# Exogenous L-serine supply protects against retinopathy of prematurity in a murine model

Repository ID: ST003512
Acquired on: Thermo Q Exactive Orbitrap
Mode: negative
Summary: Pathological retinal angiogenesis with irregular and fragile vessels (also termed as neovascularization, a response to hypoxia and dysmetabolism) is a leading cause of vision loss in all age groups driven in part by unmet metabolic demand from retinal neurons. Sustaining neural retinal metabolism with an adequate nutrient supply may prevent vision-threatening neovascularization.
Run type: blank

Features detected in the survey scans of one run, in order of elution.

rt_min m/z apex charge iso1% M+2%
11.30 103.0023 2.0e4 - - -
11.30 163.9984 1.1e4 - - -
11.30 297.7669 8.7e3 - - -
11.30 613.1378 7.7e3 - - -
11.30 299.9679 7.3e3 - - -
11.30 315.0231 7.0e3 - - -
11.30 319.9531 6.8e3 - - -
11.32 279.0255 2.6e4 - - -
11.32 121.0280 2.2e4 - - -
11.32 132.0008 1.3e4 - - -
11.32 294.7638 1.3e4 - - -
11.32 123.9805 1.2e4 - - -
11.32 340.0182 7.2e3 - - -
11.32 301.0075 5.7e3 - - -
11.34 172.0082 6.5e3 - - -
11.37 94.9958 2.1e4 - - -
11.37 187.8649 1.8e4 - - -
11.37 166.9970 1.3e4 - - -
11.37 123.9815 6.5e3 - - -
11.39 301.0639 1.4e4 - - -
11.39 152.9848 1.3e4 - - -
11.39 133.0405 1.2e4 - - -
11.39 136.8615 5.5e3 - - -
11.41 72.9918 6.9e3 - - -
11.46 157.0505 2.0e4 - - -
11.48 210.0270 7.2e3 - - -
11.51 169.9846 1.6e4 - - -
11.51 287.0484 1.5e4 - - -
11.51 114.0183 1.4e4 - - -
11.51 369.0202 9.4e3 - - -
11.51 175.0611 9.1e3 - - -
11.51 209.9772 8.8e3 - - -
11.51 119.0389 7.6e3 - - -
11.51 327.9758 6.8e3 - - -
11.53 194.0032 1.6e4 - - -
11.53 236.9865 1.5e4 - - -
11.53 187.9862 1.0e4 - - -
11.53 383.9713 9.6e3 - - -
11.53 187.0610 6.3e3 - - -
11.53 92.0461 5.7e3 - - -
11.55 305.9941 1.3e4 - - -
11.55 259.9752 7.4e3 - - -
11.55 76.9809 5.6e3 - - -
11.57 292.0150 2.4e4 - - -
11.57 123.0600 1.3e4 - - -
11.60 273.0369 6.9e3 - - -
11.60 78.3956 6.5e3 - - -
11.62 89.0231 2.6e4 - - -
11.62 346.0544 2.2e4 - - -
11.62 448.0027 2.2e4 - - -
11.62 71.0125 1.2e4 - - -
11.62 503.9981 7.1e3 - - -
11.64 160.0599 1.6e4 - - -
11.64 137.0260 1.4e4 - - -
11.64 312.8976 7.0e3 - - -
11.64 469.9847 6.5e3 - - -
11.64 166.0212 5.6e3 - - -
11.67 216.9197 7.0e3 - - -
11.71 80.9734 8.5e3 - - -
11.71 95.9843 7.4e3 - - -
11.74 158.9505 6.9e3 - - -
11.74 304.0149 6.6e3 - - -
11.74 101.0050 6.1e3 - - -
11.76 156.9428 3.2e4 - - -
11.76 134.0457 1.5e4 - - -
11.76 294.8867 9.8e3 - - -
11.76 304.9265 9.0e3 - - -
11.79 148.0501 2.3e4 - - -
11.79 94.9625 2.2e4 - - -
11.79 172.9150 1.4e4 - - -
11.79 132.9853 1.0e4 - - -
11.79 118.9168 6.4e3 - - -
11.79 76.9563 6.1e3 - - -
11.81 134.0345 1.8e4 - - -
11.81 147.0661 1.4e4 - - -
11.81 175.0612 9.5e3 - - -
11.81 84.9499 7.4e3 - - -
11.81 118.9920 7.4e3 - - -
11.81 196.9350 7.4e3 - - -
11.81 238.8994 7.3e3 - - -
11.81 300.9029 7.0e3 - - -
11.81 216.0877 7.0e3 - - -
11.81 173.0818 6.8e3 - - -
11.81 188.0564 6.6e3 - - -
11.81 161.0456 5.9e3 - - -
11.83 96.9682 3.3e4 - - -
11.83 293.8898 1.4e4 - - -
11.83 228.9141 9.8e3 - - -
11.83 268.9067 6.3e3 - - -
11.83 316.8767 5.8e3 - - -
11.85 229.0104 3.2e4 - - -
11.85 154.9640 1.7e4 - - -
11.85 244.9044 1.3e4 - - -
11.85 108.0189 1.2e4 - - -
11.85 149.0453 1.1e4 - - -
11.85 158.0457 9.1e3 - - -
11.85 202.0720 9.1e3 - - -
11.85 96.0553 8.6e3 - - -
11.85 216.9204 7.5e3 - - -
11.85 203.0658 7.1e3 - - -
